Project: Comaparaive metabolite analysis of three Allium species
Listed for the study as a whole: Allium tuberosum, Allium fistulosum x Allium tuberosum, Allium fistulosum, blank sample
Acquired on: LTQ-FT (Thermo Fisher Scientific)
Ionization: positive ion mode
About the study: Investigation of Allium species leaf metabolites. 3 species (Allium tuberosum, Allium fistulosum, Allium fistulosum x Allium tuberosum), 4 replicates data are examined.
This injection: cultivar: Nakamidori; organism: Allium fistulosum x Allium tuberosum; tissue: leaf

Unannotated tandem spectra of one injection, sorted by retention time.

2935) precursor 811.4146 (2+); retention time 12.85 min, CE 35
<pre>
666.078 11
680.109 50
680.995 10
722.360 6
722.992 9
736.561 100
737.513 19
788.093 17
788.925 6
793.090 7
801.827 7
1065.462 6
1164.528 14
1165.501 11
</pre>

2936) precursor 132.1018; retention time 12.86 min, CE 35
<pre>
86.041 100
</pre>

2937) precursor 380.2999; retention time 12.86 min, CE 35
<pre>
249.030 12
311.962 100
</pre>

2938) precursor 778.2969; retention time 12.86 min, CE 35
<pre>
255.122 63
265.335 18
286.851 15
298.139 17
306.899 41
322.851 25
364.835 80
402.188 24
467.154 19
628.130 100
629.015 19
702.951 25
718.039 25
760.169 44
</pre>

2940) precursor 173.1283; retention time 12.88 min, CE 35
<pre>
85.119 2
97.115 2
99.058 5
117.125 13
127.035 16
129.149 4
130.102 4
132.039 100
142.910 11
145.136 27
149.961 4
153.169 9
155.014 24
156.137 8
</pre>

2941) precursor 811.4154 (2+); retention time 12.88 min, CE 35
<pre>
666.101 18
680.085 82
680.889 12
722.598 16
736.320 85
737.055 100
788.094 26
789.069 8
793.158 12
794.072 9
1065.401 10
1164.490 22
1165.508 16
1221.591 10
</pre>

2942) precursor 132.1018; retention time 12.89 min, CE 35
<pre>
86.110 100
</pre>

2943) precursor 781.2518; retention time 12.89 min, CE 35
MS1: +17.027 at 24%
<pre>
287.232 55
421.349 28
510.212 34
546.362 66
589.154 27
642.219 28
675.091 39
697.448 67
705.430 100
716.674 20
722.692 89
734.930 24
745.241 57
763.233 52
</pre>

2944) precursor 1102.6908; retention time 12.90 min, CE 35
<pre>
339.267 9
485.290 23
486.194 29
607.822 8
647.503 15
648.455 26
665.203 84
666.256 100
891.786 11
892.650 7
893.471 9
1043.553 7
1044.435 26
1084.484 53
</pre>

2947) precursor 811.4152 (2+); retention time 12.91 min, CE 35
<pre>
665.808 8
666.610 8
680.079 44
681.013 9
722.395 6
736.578 100
737.494 21
787.762 8
788.596 12
793.098 8
801.738 9
1065.426 6
1164.538 14
1165.550 8
</pre>

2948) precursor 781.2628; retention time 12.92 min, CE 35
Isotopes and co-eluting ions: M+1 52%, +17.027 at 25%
<pre>
310.259 43
327.002 30
335.018 61
379.468 54
478.409 28
565.505 52
649.694 45
692.541 100
698.446 54
734.710 33
735.494 87
760.237 44
763.160 34
773.981 30
</pre>

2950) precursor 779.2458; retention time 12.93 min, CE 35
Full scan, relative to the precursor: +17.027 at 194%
<pre>
303.734 39
500.250 54
572.812 53
582.976 43
586.735 45
602.291 79
648.082 100
660.755 48
673.148 39
686.851 43
724.331 78
753.148 72
755.154 38
761.573 63
</pre>
